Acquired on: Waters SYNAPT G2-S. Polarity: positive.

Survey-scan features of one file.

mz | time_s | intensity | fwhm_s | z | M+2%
777.577 | 1417 | 4.3e2 | 32 | - | -
705.484 | 1417 | 4.0e2 | 42 | - | -
415.280 | 1417 | 3.9e2 | 46 | - | -
843.693 | 1420 | 1.4e3 | 49 | - | -
815.633 | 1420 | 1.0e3 | 37 | - | -
417.033 | 1420 | 6.2e2 | 86 | - | -
443.220 | 1420 | 4.8e2 | 41 | - | -
334.693 | 1420 | 4.3e2 | 62 | - | -
327.078 | 1420 | 4.2e2 | 66 | - | -
811.570 | 1420 | 3.7e2 | 32 | - | -
801.627 | 1425 | 9.5e2 | 79 | - | -
747.555 | 1425 | 8.9e2 | 29 | - | -
790.635 | 1425 | 6.3e2 | 34 | - | -
732.538 | 1425 | 5.6e2 | 42 | - | -
719.525 | 1425 | 5.4e2 | 41 | - | -
359.240 | 1425 | 4.7e2 | 58 | - | -
762.563 | 1425 | 4.4e2 | 53 | - | -
190.144 | 1425 | 4.0e2 | 41 | - | -
839.629 | 1429 | 8.8e2 | 46 | - | -
801.636 | 1429 | 8.3e2 | 66 | - | -
170.129 | 1429 | 7.6e2 | 37 | - | -
505.103 | 1429 | 6.1e2 | 139 | - | -
705.506 | 1429 | 6.1e2 | 49 | - | -
345.167 | 1429 | 5.5e2 | 49 | - | -
833.680 | 1429 | 4.9e2 | 119 | - | -
182.190 | 1429 | 4.9e2 | 20 | - | -
848.765 | 1429 | 4.9e2 | 25 | - | -
677.465 | 1429 | 4.4e2 | 46 | - | -
298.348 | 1433 | 6.5e2 | 49 | - | -
665.456 | 1433 | 6.2e2 | 123 | - | -
749.523 | 1433 | 5.5e2 | 42 | - | -
556.439 | 1433 | 5.2e2 | 41 | - | -
116.891 | 1433 | 4.6e2 | 62 | - | -
577.361 | 1437 | 7.6e2 | 29 | - | -
308.218 | 1437 | 7.4e2 | 53 | - | -
814.630 | 1437 | 7.1e2 | 41 | - | -
335.167 | 1437 | 5.5e2 | 24 | - | -
799.603 | 1437 | 5.3e2 | 46 | - | -
785.592 | 1437 | 5.1e2 | 32 | - | -
470.578 | 1437 | 4.9e2 | 41 | - | -
832.642 | 1437 | 4.9e2 | 32 | - | -
345.143 | 1437 | 4.7e2 | 58 | - | -
621.364 | 1437 | 4.5e2 | 41 | - | -
841.672 | 1441 | 1.3e3 | 147 | - | -
841.647 | 1441 | 8.9e2 | 46 | - | -
812.603 | 1441 | 6.3e2 | 46 | - | -
353.220 | 1441 | 5.9e2 | 41 | - | -
323.128 | 1441 | 5.2e2 | 41 | - | -
837.623 | 1441 | 4.4e2 | 41 | - | -
281.100 | 1441 | 3.8e2 | 32 | - | -
537.159 | 1445 | 1.4e3 | 34 | - | -
706.502 | 1445 | 7.4e2 | 81 | - | -
689.191 | 1445 | 7.2e2 | 49 | - | -
271.151 | 1445 | 6.3e2 | 103 | - | -
649.432 | 1445 | 5.8e2 | 53 | - | -
759.576 | 1445 | 5.5e2 | 37 | - | -
516.538 | 1445 | 5.1e2 | 112 | - | -
213.240 | 1445 | 4.9e2 | 34 | - | -
207.185 | 1445 | 4.7e2 | 29 | - | -
796.737 | 1445 | 4.6e2 | 20 | - | -
790.599 | 1445 | 4.5e2 | 46 | - | -
403.360 | 1445 | 4.5e2 | 32 | - | -
702.419 | 1449 | 7.3e2 | 58 | - | -
383.250 | 1449 | 6.4e2 | 120 | - | -
824.762 | 1449 | 5.9e2 | 70 | - | -
454.210 | 1449 | 5.8e2 | 58 | - | -
340.394 | 1449 | 4.6e2 | 66 | - | -
665.421 | 1454 | 9.0e2 | 119 | - | -
835.583 | 1454 | 7.8e2 | 49 | 1 | -
607.390 | 1454 | 6.9e2 | 250 | - | -
785.229 | 1454 | 5.0e2 | 37 | - | -
251.046 | 1454 | 4.8e2 | 61 | - | -
630.317 | 1454 | 4.0e2 | 32 | - | -
783.148 | 1457 | 8.5e2 | 58 | - | -
790.629 | 1457 | 6.9e2 | 29 | - | -
759.556 | 1457 | 6.5e2 | 24 | - | -
678.464 | 1457 | 6.3e2 | 34 | - | -
691.489 | 1457 | 4.8e2 | 34 | - | -
244.787 | 1457 | 4.6e2 | 32 | - | -
323.193 | 1457 | 4.4e2 | 41 | - | -
353.216 | 1457 | 4.2e2 | 32 | - | -
204.115 | 1457 | 3.7e2 | 41 | - | -
268.302 | 1462 | 8.1e2 | 36 | - | -
655.379 | 1462 | 5.7e2 | 29 | - | -
256.263 | 1462 | 5.1e2 | 46 | - | -
376.217 | 1462 | 5.0e2 | 44 | - | -
166.133 | 1462 | 3.8e2 | 37 | - | -
547.358 | 1466 | 7.1e2 | 78 | - | -
815.617 | 1466 | 6.2e2 | 61 | - | -
819.669 | 1466 | 6.0e2 | 127 | - | -
468.581 | 1466 | 5.7e2 | 44 | - | -
719.518 | 1469 | 6.3e2 | 70 | - | -
814.616 | 1474 | 5.7e2 | 32 | - | -
625.310 | 1474 | 4.3e2 | 37 | - | -
153.091 | 1474 | 4.1e2 | 34 | - | -
501.149 | 1474 | 3.8e2 | 32 | - | -
707.122 | 1478 | 1.4e3 | 53 | - | -
238.180 | 1478 | 4.6e2 | 29 | - | -
400.983 | 1478 | 3.8e2 | 20 | - | -
175.144 | 1483 | 5.8e2 | 32 | - | -
